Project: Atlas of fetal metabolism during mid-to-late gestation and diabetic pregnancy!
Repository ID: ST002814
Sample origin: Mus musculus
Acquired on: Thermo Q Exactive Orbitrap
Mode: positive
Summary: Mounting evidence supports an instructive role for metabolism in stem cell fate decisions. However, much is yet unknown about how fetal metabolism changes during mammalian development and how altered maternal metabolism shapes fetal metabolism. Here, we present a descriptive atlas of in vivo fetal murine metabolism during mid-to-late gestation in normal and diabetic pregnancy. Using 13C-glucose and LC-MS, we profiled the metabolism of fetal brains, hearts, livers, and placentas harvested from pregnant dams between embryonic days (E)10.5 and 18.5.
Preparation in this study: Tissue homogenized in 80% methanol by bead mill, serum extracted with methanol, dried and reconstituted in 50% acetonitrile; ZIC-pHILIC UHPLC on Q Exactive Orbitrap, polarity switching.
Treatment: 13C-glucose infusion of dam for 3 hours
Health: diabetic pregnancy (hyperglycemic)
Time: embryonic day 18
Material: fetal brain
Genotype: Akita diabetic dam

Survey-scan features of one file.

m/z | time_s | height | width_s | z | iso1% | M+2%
842.612 | 1135 | 1.2e4 | 32 | - | - | -
782.616 | 1135 | 1.2e4 | 52 | - | - | -
683.692 | 1135 | 1.2e4 | 31 | - | - | -
846.616 | 1135 | 1.2e4 | 35 | - | - | -
598.680 | 1135 | 1.2e4 | 56 | - | - | -
498.724 | 1135 | 1.2e4 | 56 | - | - | -
372.751 | 1135 | 1.1e4 | 35 | - | - | -
112.931 | 1135 | 1.1e4 | 97 | - | - | -
702.669 | 1135 | 1.0e4 | 28 | - | - | -
710.657 | 1135 | 1.0e4 | 49 | - | - | -
124.943 | 1135 | 1.0e4 | 27 | - | - | -
800.588 | 1135 | 9.8e3 | 49 | - | - | -
734.669 | 1135 | 9.5e3 | 31 | - | - | -
682.660 | 1135 | 9.5e3 | 49 | - | - | -
733.669 | 1135 | 9.5e3 | 35 | - | - | -
380.783 | 1135 | 9.4e3 | 18 | - | - | -
634.714 | 1135 | 9.4e3 | 28 | - | - | -
684.692 | 1135 | 9.1e3 | 31 | - | - | -
764.634 | 1135 | 9.0e3 | 24 | - | - | -
708.704 | 1135 | 9.0e3 | 38 | - | - | -
351.098 | 1135 | 8.4e3 | 31 | - | - | -
401.119 | 1135 | 7.8e3 | 38 | - | - | -
302.808 | 1135 | 7.7e3 | 14 | - | - | -
181.122 | 1135 | 6.1e3 | 108 | - | - | -
314.786 | 1138 | 1.8e5 | 24 | - | - | -
238.875 | 1138 | 1.5e5 | 21 | - | - | -
438.786 | 1138 | 1.0e5 | 28 | - | - | -
180.871 | 1138 | 8.8e4 | 28 | - | - | -
622.724 | 1138 | 8.2e4 | 55 | - | - | -
476.742 | 1138 | 8.0e4 | 52 | - | - | -
234.839 | 1138 | 7.9e4 | 24 | - | - | -
378.784 | 1138 | 7.4e4 | 24 | - | - | -
638.698 | 1138 | 7.2e4 | 52 | - | - | -
316.784 | 1138 | 6.5e4 | 24 | - | - | -
538.742 | 1138 | 5.7e4 | 35 | - | - | -
398.768 | 1138 | 5.2e4 | 38 | - | - | -
660.680 | 1138 | 5.2e4 | 59 | 1 | 25 | 52
522.769 | 1138 | 4.9e4 | 35 | - | - | -
640.696 | 1138 | 4.2e4 | 56 | 1 | 27 | 38
414.743 | 1138 | 3.8e4 | 49 | - | - | -
137.980 | 1138 | 3.7e4 | 93 | - | - | -
440.784 | 1138 | 3.7e4 | 28 | - | - | -
624.723 | 1138 | 3.4e4 | 59 | - | - | -
240.873 | 1138 | 3.4e4 | 24 | - | - | -
478.740 | 1138 | 3.2e4 | 56 | - | - | -
744.662 | 1138 | 2.7e4 | 35 | 1 | 24 | 46
722.679 | 1138 | 2.6e4 | 35 | - | - | -
540.740 | 1138 | 2.5e4 | 56 | - | - | -
738.653 | 1138 | 2.2e4 | 56 | - | - | -
370.752 | 1138 | 2.2e4 | 52 | - | - | -
524.767 | 1138 | 1.9e4 | 28 | - | - | -
160.878 | 1138 | 1.6e4 | 28 | - | - | -
578.696 | 1138 | 1.6e4 | 49 | 1 | 44 | -
416.740 | 1138 | 1.6e4 | 52 | - | - | -
838.610 | 1138 | 1.6e4 | 56 | - | - | -
724.679 | 1138 | 1.5e4 | 52 | 1 | 47 | 56
280.827 | 1138 | 1.5e4 | 24 | - | - | -
424.810 | 1138 | 1.5e4 | 31 | - | - | -
876.566 | 1138 | 1.3e4 | 49 | - | - | -
960.548 | 1138 | 1.3e4 | 32 | - | - | -
824.635 | 1138 | 1.2e4 | 35 | - | - | -
780.611 | 1138 | 1.2e4 | 42 | - | - | -
611.702 | 1138 | 1.1e4 | 45 | - | - | -
898.547 | 1138 | 1.1e4 | 28 | - | - | -
436.724 | 1138 | 1.1e4 | 49 | - | - | -
946.572 | 1138 | 1.1e4 | 31 | - | - | -
160.846 | 1138 | 1.0e4 | 28 | - | - | -
882.571 | 1138 | 1.0e4 | 45 | - | - | -
200.921 | 1138 | 1.0e4 | 62 | - | - | -
618.689 | 1138 | 9.9e3 | 45 | - | - | -
350.006 | 1138 | 9.8e3 | 69 | - | - | -
752.646 | 1138 | 9.8e3 | 24 | - | - | -
602.714 | 1138 | 9.7e3 | 28 | - | - | -
81.988 | 1138 | 9.3e3 | 14 | - | - | -
318.782 | 1138 | 9.0e3 | 21 | - | - | -
653.692 | 1138 | 8.7e3 | 38 | - | - | -
514.698 | 1138 | 8.5e3 | 38 | - | - | -
853.601 | 1138 | 7.6e3 | 21 | - | - | -
800.622 | 1138 | 7.4e3 | 18 | - | - | -
599.711 | 1138 | 7.2e3 | 42 | - | - | -
880.565 | 1138 | 7.0e3 | 21 | - | - | -
760.636 | 1142 | 3.4e4 | 52 | 1 | 32 | 63
676.654 | 1142 | 3.2e4 | 52 | - | - | -
576.698 | 1142 | 2.6e4 | 52 | - | - | -
153.957 | 1142 | 2.3e4 | 93 | - | - | -
860.592 | 1142 | 2.0e4 | 45 | 1 | 42 | 63
94.932 | 1142 | 1.9e4 | 24 | - | - | -
740.653 | 1142 | 1.9e4 | 28 | 1 | 68 | 78
692.679 | 1142 | 1.5e4 | 35 | - | - | -
798.591 | 1142 | 1.3e4 | 52 | - | - | -
944.574 | 1142 | 1.3e4 | 45 | - | - | -
691.679 | 1142 | 1.3e4 | 31 | - | - | -
840.610 | 1142 | 1.2e4 | 42 | - | - | -
176.885 | 1142 | 1.2e4 | 42 | - | - | -
699.666 | 1142 | 1.1e4 | 35 | - | - | -
198.898 | 1142 | 1.1e4 | 24 | - | - | -
569.710 | 1142 | 1.0e4 | 42 | - | - | -
792.635 | 1142 | 1.0e4 | 24 | - | - | -
650.689 | 1142 | 1.0e4 | 42 | - | - | -
619.688 | 1142 | 1.0e4 | 24 | - | - | -
700.665 | 1142 | 1.0e4 | 42 | - | - | -
811.613 | 1142 | 9.7e3 | 21 | - | - | -
649.689 | 1142 | 9.7e3 | 42 | - | - | -
791.635 | 1142 | 9.2e3 | 24 | - | - | -
568.711 | 1142 | 9.0e3 | 45 | - | - | -
139.977 | 1142 | 8.1e3 | 87 | - | - | -
750.644 | 1142 | 8.0e3 | 21 | - | - | -
749.643 | 1142 | 8.0e3 | 35 | - | - | -
591.723 | 1142 | 7.7e3 | 28 | - | - | -
664.678 | 1142 | 7.5e3 | 45 | - | - | -
250.154 | 1142 | 6.7e3 | 38 | - | - | -
251.053 | 1145 | 1.3e5 | 69 | 1 | 6 | 8
198.922 | 1145 | 7.9e4 | 59 | - | - | -
678.652 | 1145 | 2.1e4 | 49 | - | - | -
290.004 | 1145 | 1.8e4 | 66 | - | - | -
94.905 | 1145 | 1.8e4 | 24 | - | - | -
776.609 | 1145 | 1.6e4 | 52 | - | - | -
962.546 | 1145 | 1.2e4 | 17 | - | - | -
698.635 | 1145 | 1.0e4 | 52 | - | - | -
878.566 | 1145 | 1.0e4 | 32 | - | - | -
719.643 | 1145 | 9.8e3 | 17 | - | - | -
351.130 | 1145 | 9.6e3 | 97 | - | - | -
614.653 | 1145 | 9.5e3 | 52 | - | - | -
922.593 | 1145 | 8.2e3 | 38 | - | - | -
652.692 | 1145 | 7.9e3 | 38 | - | - | -
277.094 | 1149 | 7.4e4 | 83 | 1 | 15 | 12
157.979 | 1149 | 1.4e4 | 83 | - | - | -
176.811 | 1149 | 1.3e4 | 31 | - | - | -
250.037 | 1149 | 1.2e4 | 66 | - | - | -
711.656 | 1149 | 1.1e4 | 45 | - | - | -
250.039 | 1149 | 1.0e4 | 66 | - | - | -
668.666 | 1149 | 7.9e3 | 38 | - | - | -
718.645 | 1149 | 6.7e3 | 24 | - | - | -
600.710 | 1149 | 6.5e3 | 42 | - | - | -
743.656 | 1152 | 6.9e3 | 18 | - | - | -
224.128 | 1170 | 7.8e3 | 218 | - | - | -
198.006 | 1170 | 6.7e3 | 55 | - | - | -
101.071 | 1170 | 5.5e3 | 108 | - | - | -
200.200 | 1170 | 5.0e3 | 45 | - | - | -
280.843 | 1173 | 5.5e3 | 21 | - | - | -
280.262 | 1173 | 5.4e3 | 48 | - | - | -
447.345 | 1173 | 4.9e3 | 31 | - | - | -
336.809 | 1177 | 2.1e4 | 38 | - | - | -
374.774 | 1177 | 8.3e3 | 31 | - | - | -
250.008 | 1177 | 7.4e3 | 34 | - | - | -
500.700 | 1177 | 6.2e3 | 28 | - | - | -
198.096 | 1177 | 4.7e3 | 24 | - | - | -
234.865 | 1180 | 2.6e4 | 38 | - | - | -
290.831 | 1180 | 2.0e4 | 38 | - | - | -
216.909 | 1180 | 1.5e4 | 76 | - | - | -
454.723 | 1180 | 1.2e4 | 34 | - | - | -
418.754 | 1180 | 1.2e4 | 35 | - | - | -
212.851 | 1180 | 1.1e4 | 66 | - | - | -
387.962 | 1180 | 8.7e3 | 59 | - | - | -
536.668 | 1180 | 8.4e3 | 27 | - | - | -
292.829 | 1180 | 7.8e3 | 31 | - | - | -
228.885 | 1180 | 7.4e3 | 31 | - | - | -
118.100 | 1180 | 6.2e3 | 205 | - | - | -
81.017 | 1180 | 5.8e3 | 208 | - | - | -
172.919 | 1184 | 3.3e4 | 80 | - | - | -
254.864 | 1184 | 2.9e4 | 69 | - | - | -
520.692 | 1184 | 9.1e3 | 34 | - | - | -
256.862 | 1184 | 6.1e3 | 27 | - | - | -
250.806 | 1184 | 5.1e3 | 20 | - | - | -
212.175 | 1187 | 2.7e4 | 17 | - | - | -
372.777 | 1187 | 1.5e4 | 42 | - | - | -
332.787 | 1187 | 1.4e4 | 38 | - | - | -
438.749 | 1187 | 1.2e4 | 41 | - | - | -
236.863 | 1187 | 1.1e4 | 69 | - | - | -
402.781 | 1187 | 7.1e3 | 34 | - | - | -
358.800 | 1187 | 6.5e3 | 34 | - | - | -
235.902 | 1187 | 6.4e3 | 45 | - | - | -
198.898 | 1187 | 6.2e3 | 27 | - | - | -
440.746 | 1187 | 6.0e3 | 17 | - | - | -
252.840 | 1187 | 6.0e3 | 24 | - | - | -
376.801 | 1187 | 5.8e3 | 31 | - | - | -
127.075 | 1187 | 4.8e3 | 48 | - | - | -
334.786 | 1187 | 4.7e3 | 20 | - | - | -
212.058 | 1190 | 4.0e4 | 48 | - | - | -
250.842 | 1190 | 2.6e4 | 41 | - | - | -
356.802 | 1190 | 1.6e4 | 38 | - | - | -
320.836 | 1190 | 1.4e4 | 41 | - | - | -
174.895 | 1190 | 1.2e4 | 80 | - | - | -
332.841 | 1190 | 1.1e4 | 38 | - | - | -
154.917 | 1190 | 8.6e3 | 73 | - | - | -
504.719 | 1190 | 7.2e3 | 14 | - | - | -
346.837 | 1190 | 5.6e3 | 24 | - | - | -
218.891 | 1194 | 4.1e4 | 28 | - | - | -
194.876 | 1194 | 3.2e4 | 41 | - | - | -
152.920 | 1194 | 3.1e4 | 83 | - | - | -
102.055 | 1194 | 2.6e4 | 660 | - | - | -
238.890 | 1194 | 2.4e4 | 34 | - | - | -
274.857 | 1194 | 2.2e4 | 31 | - | - | -
316.814 | 1194 | 1.5e4 | 27 | - | - | -
220.889 | 1194 | 1.2e4 | 28 | - | - | -
250.896 | 1194 | 1.2e4 | 31 | - | - | -
410.818 | 1194 | 1.1e4 | 21 | - | - | -
212.124 | 1194 | 1.1e4 | 24 | - | - | -
422.774 | 1194 | 1.0e4 | 21 | - | - | -
428.820 | 1194 | 8.3e3 | 24 | - | - | -
212.911 | 1194 | 7.6e3 | 27 | - | - | -
328.873 | 1194 | 7.3e3 | 18 | - | - | -
276.855 | 1194 | 6.8e3 | 17 | - | - | -
294.885 | 1194 | 6.7e3 | 31 | - | - | -
282.880 | 1194 | 6.7e3 | 14 | - | - | -
134.081 | 1194 | 5.6e3 | 24 | - | - | -
212.127 | 1197 | 5.8e4 | 38 | - | - | -
212.014 | 1197 | 2.8e4 | 17 | - | - | -
266.865 | 1197 | 2.6e4 | 24 | - | - | -
234.869 | 1197 | 2.1e4 | 31 | - | - | -
158.921 | 1197 | 1.4e4 | 38 | - | - | -
300.840 | 1197 | 1.4e4 | 24 | - | - | -
196.878 | 1197 | 1.3e4 | 31 | - | - | -
211.957 | 1197 | 1.3e4 | 38 | - | - | -
328.864 | 1197 | 1.2e4 | 27 | - | - | -
394.844 | 1197 | 1.2e4 | 28 | - | - | -
235.956 | 1197 | 1.2e4 | 35 | - | - | -
200.935 | 1197 | 9.8e3 | 38 | - | - | -
316.867 | 1197 | 9.3e3 | 20 | - | - | -
372.862 | 1197 | 7.8e3 | 14 | - | - | -
371.988 | 1197 | 7.5e3 | 27 | - | - | -
406.800 | 1197 | 7.3e3 | 14 | - | - | -
244.924 | 1197 | 7.0e3 | 31 | - | - | -
304.862 | 1197 | 6.0e3 | 14 | - | - | -
200.172 | 1197 | 4.6e3 | 34 | - | - | -
172.169 | 1197 | 4.5e3 | 115 | - | - | -
215.969 | 1197 | 4.3e3 | 17 | - | - | -
209.068 | 1201 | 8.2e4 | 69 | 1 | 8 | 8
142.026 | 1201 | 2.9e4 | 49 | - | - | -
156.945 | 1201 | 2.7e4 | 35 | - | - | -
272.032 | 1201 | 2.3e4 | 35 | - | - | -
258.883 | 1201 | 2.0e4 | 24 | - | - | -
146.925 | 1201 | 1.7e4 | 38 | - | - | -
219.929 | 1201 | 1.4e4 | 35 | - | - | -
228.006 | 1201 | 1.0e4 | 42 | - | - | -
278.911 | 1201 | 8.1e3 | 28 | - | - | -
212.940 | 1201 | 7.6e3 | 42 | - | - | -
218.042 | 1201 | 6.7e3 | 42 | - | - | -
175.118 | 1201 | 6.7e3 | 77 | - | - | -
266.906 | 1201 | 6.4e3 | 25 | - | - | -
461.137 | 1201 | 6.3e3 | 21 | - | - | -
191.127 | 1201 | 4.7e3 | 49 | - | - | -
184.919 | 1204 | 5.5e4 | 38 | - | - | -
202.917 | 1204 | 3.8e4 | 35 | - | - | -
212.177 | 1204 | 3.4e4 | 66 | - | - | -
136.946 | 1204 | 2.4e4 | 42 | - | - | -
178.902 | 1204 | 2.3e4 | 42 | - | - | -
222.916 | 1204 | 1.5e4 | 28 | - | - | -
234.922 | 1204 | 1.5e4 | 35 | - | - | -
356.888 | 1204 | 1.1e4 | 35 | - | - | -
308.881 | 1204 | 7.8e3 | 31 | - | - | -
438.837 | 1204 | 6.8e3 | 94 | - | - | -
196.937 | 1204 | 5.5e3 | 21 | - | - | -
356.014 | 1204 | 5.2e3 | 17 | - | - | -
216.924 | 1204 | 4.7e3 | 28 | - | - | -
212.011 | 1208 | 3.0e4 | 45 | - | - | -
218.895 | 1208 | 2.7e4 | 42 | - | - | -
212.074 | 1208 | 2.0e4 | 32 | - | - | -
242.909 | 1208 | 1.8e4 | 35 | - | - | -
289.933 | 1208 | 1.7e4 | 35 | - | - | -
250.891 | 1208 | 1.4e4 | 31 | - | - | -
180.904 | 1208 | 1.3e4 | 35 | - | - | -
312.899 | 1208 | 1.2e4 | 38 | - | - | -
378.871 | 1208 | 1.0e4 | 59 | - | - | -
390.876 | 1208 | 8.6e3 | 49 | - | - | -
312.890 | 1208 | 7.7e3 | 24 | - | - | -
290.917 | 1208 | 7.6e3 | 42 | - | - | -
152.923 | 1208 | 6.2e3 | 17 | - | - | -
150.026 | 1208 | 5.3e3 | 25 | - | - | -
322.902 | 1208 | 5.1e3 | 38 | - | - | -
228.909 | 1208 | 5.0e3 | 14 | - | - | -
154.086 | 1208 | 4.6e3 | 18 | - | - | -
84.045 | 1208 | 4.3e3 | 42 | - | - | -
212.073 | 1211 | 1.3e4 | 152 | - | - | -
284.866 | 1211 | 1.1e4 | 42 | - | - | -
204.915 | 1211 | 7.5e3 | 49 | - | - | -
312.024 | 1211 | 5.6e3 | 17 | - | - | -
113.071 | 1211 | 4.8e3 | 21 | - | - | -
129.091 | 1215 | 6.7e3 | 314 | - | - | -
144.043 | 1215 | 6.3e3 | 153 | - | - | -
201.123 | 1215 | 5.4e3 | 132 | - | - | -
367.910 | 1215 | 5.4e3 | 24 | - | - | -
122.096 | 1215 | 4.6e3 | 66 | - | - | -
112.051 | 1215 | 4.3e3 | 31 | - | - | -
212.123 | 1218 | 1.8e4 | 25 | - | - | -
212.118 | 1218 | 1.6e4 | 63 | - | - | -
206.943 | 1218 | 1.2e4 | 156 | - | - | -
176.128 | 1218 | 4.4e3 | 35 | - | - | -
212.103 | 1222 | 3.7e4 | 160 | - | - | -
110.060 | 1222 | 5.9e3 | 32 | - | - | -
89.071 | 1222 | 5.8e3 | 170 | - | - | -
484.893 | 1222 | 5.0e3 | 70 | - | - | -
422.862 | 1225 | 8.0e3 | 163 | - | - | -
180.964 | 1225 | 8.0e3 | 153 | - | - | -
354.034 | 1225 | 5.6e3 | 115 | - | - | -
201.972 | 1225 | 5.5e3 | 146 | - | - | -
274.935 | 1225 | 5.3e3 | 31 | - | - | -
212.126 | 1229 | 5.1e4 | 38 | - | - | -
212.174 | 1236 | 3.4e4 | 45 | - | - | -
228.950 | 1236 | 1.2e4 | 160 | - | - | -
211.169 | 1236 | 4.9e3 | 90 | - | - | -
212.054 | 1239 | 1.7e4 | 63 | - | - | -
362.896 | 1239 | 1.0e4 | 160 | - | - | -
250.932 | 1239 | 6.9e3 | 156 | - | - | -
140.971 | 1243 | 3.6e4 | 163 | - | - | -
212.058 | 1246 | 5.3e4 | 31 | - | - | -
297.959 | 1246 | 2.8e4 | 183 | - | - | -
162.070 | 1246 | 8.3e3 | 198 | - | - | -
212.069 | 1246 | 8.1e3 | 24 | - | - | -
384.904 | 1246 | 7.0e3 | 153 | - | - | -
178.986 | 1246 | 4.8e3 | 46 | - | - | -
151.086 | 1246 | 4.6e3 | 35 | - | - | -
328.909 | 1246 | 4.3e3 | 45 | - | - | -
384.219 | 1246 | 4.2e3 | 73 | - | - | -
335.156 | 1246 | 4.0e3 | 28 | - | - | -
212.105 | 1250 | 5.0e4 | 157 | - | - | -
164.930 | 1250 | 1.5e4 | 153 | - | - | -
198.961 | 1250 | 1.1e4 | 156 | - | - | -
102.013 | 1250 | 7.7e3 | 191 | - | - | -
259.962 | 1250 | 7.3e3 | 149 | - | - | -
82.014 | 1250 | 6.7e3 | 160 | - | - | -
255.231 | 1250 | 4.5e3 | 108 | - | - | -
212.065 | 1253 | 1.9e4 | 31 | - | - | -
161.998 | 1253 | 5.5e3 | 149 | - | - | -
183.137 | 1253 | 5.1e3 | 164 | - | - | -
275.977 | 1253 | 4.4e3 | 76 | - | - | -
120.023 | 1257 | 1.7e4 | 201 | - | - | -
217.949 | 1257 | 7.0e3 | 142 | - | - | -
321.911 | 1257 | 6.9e3 | 164 | - | - | -
358.887 | 1257 | 4.3e3 | 62 | - | - | -
239.931 | 1257 | 4.2e3 | 21 | - | - | -
218.948 | 1260 | 2.4e4 | 160 | - | - | -
271.226 | 1260 | 5.1e3 | 174 | - | - | -
224.940 | 1260 | 4.7e3 | 94 | - | - | -
338.893 | 1260 | 4.6e3 | 42 | - | - | -
154.086 | 1260 | 4.2e3 | 42 | - | - | -
119.039 | 1264 | 1.2e5 | 211 | - | - | -
212.062 | 1264 | 6.5e4 | 118 | - | - | -
142.005 | 1264 | 2.7e4 | 163 | - | - | -
296.925 | 1264 | 2.5e4 | 169 | - | - | -
142.948 | 1264 | 2.4e4 | 176 | - | - | -
163.029 | 1264 | 2.2e4 | 222 | - | - | -
223.953 | 1264 | 7.7e3 | 149 | - | - | -
216.195 | 1264 | 5.0e3 | 77 | - | - | -
220.924 | 1264 | 4.6e3 | 56 | - | - | -
284.919 | 1264 | 4.4e3 | 56 | - | - | -
140.021 | 1267 | 6.1e3 | 160 | - | - | -
264.933 | 1267 | 5.8e3 | 143 | - | - | -
205.118 | 1267 | 4.7e3 | 77 | - | - | -
270.180 | 1267 | 4.6e3 | 70 | - | - | -
240.047 | 1267 | 4.6e3 | 52 | - | - | -
91.054 | 1267 | 4.0e3 | 24 | - | - | -
129.066 | 1270 | 5.4e3 | 160 | - | - | -
306.927 | 1274 | 7.2e3 | 146 | - | - | -
437.897 | 1274 | 5.7e3 | 139 | - | - | -
166.143 | 1274 | 4.3e3 | 31 | - | - | -
124.043 | 1274 | 4.0e3 | 49 | - | - | -
212.136 | 1277 | 1.8e4 | 91 | - | - | -
212.114 | 1277 | 1.8e4 | 70 | - | - | -
359.921 | 1277 | 9.5e3 | 153 | - | - | -
222.946 | 1277 | 8.5e3 | 156 | - | - | -
164.091 | 1277 | 7.5e3 | 215 | - | - | -
199.014 | 1277 | 4.2e3 | 70 | - | - | -
221.023 | 1277 | 4.1e3 | 59 | - | - | -
219.982 | 1281 | 4.1e4 | 166 | - | - | -
166.064 | 1281 | 2.3e4 | 194 | - | - | -
340.914 | 1281 | 1.8e4 | 166 | - | - | -
196.966 | 1281 | 1.4e4 | 163 | - | - | -
262.937 | 1281 | 9.2e3 | 149 | - | - | -
155.990 | 1281 | 7.7e3 | 153 | - | - | -
223.979 | 1281 | 5.7e3 | 91 | - | - | -
88.058 | 1281 | 5.7e3 | 201 | - | - | -
112.076 | 1281 | 4.9e3 | 135 | - | - | -
452.879 | 1281 | 4.6e3 | 38 | - | - | -
175.107 | 1281 | 4.5e3 | 35 | - | - | -
212.014 | 1285 | 2.9e4 | 21 | - | - | -
163.032 | 1285 | 1.9e4 | 163 | - | - | -
212.139 | 1285 | 8.3e3 | 31 | - | - | -
165.070 | 1285 | 8.3e3 | 167 | - | - | -
142.051 | 1285 | 6.4e3 | 170 | - | - | -
206.102 | 1285 | 5.3e3 | 125 | - | - | -
217.006 | 1285 | 5.1e3 | 129 | - | - | -
161.050 | 1285 | 5.0e3 | 90 | - | - | -
110.060 | 1285 | 4.2e3 | 45 | - | - | -
212.177 | 1288 | 3.7e4 | 35 | - | - | -
168.043 | 1288 | 1.3e4 | 232 | - | - | -
116.107 | 1288 | 5.4e3 | 90 | - | - | -
232.190 | 1288 | 4.9e3 | 63 | - | - | -
332.052 | 1288 | 4.5e3 | 28 | - | - | -
182.028 | 1288 | 4.4e3 | 45 | - | - | -
171.172 | 1288 | 3.9e3 | 21 | - | - | -
180.002 | 1291 | 9.8e3 | 153 | - | - | -
212.174 | 1295 | 4.0e4 | 42 | - | - | -
180.044 | 1295 | 3.0e4 | 214 | - | - | -
300.922 | 1295 | 1.3e4 | 163 | - | - | -
139.029 | 1295 | 1.3e4 | 201 | - | - | -
282.924 | 1295 | 6.3e3 | 143 | - | - | -
171.088 | 1295 | 5.6e3 | 73 | - | - | -
188.091 | 1295 | 5.4e3 | 174 | - | - | -
232.117 | 1295 | 5.3e3 | 107 | - | - | -
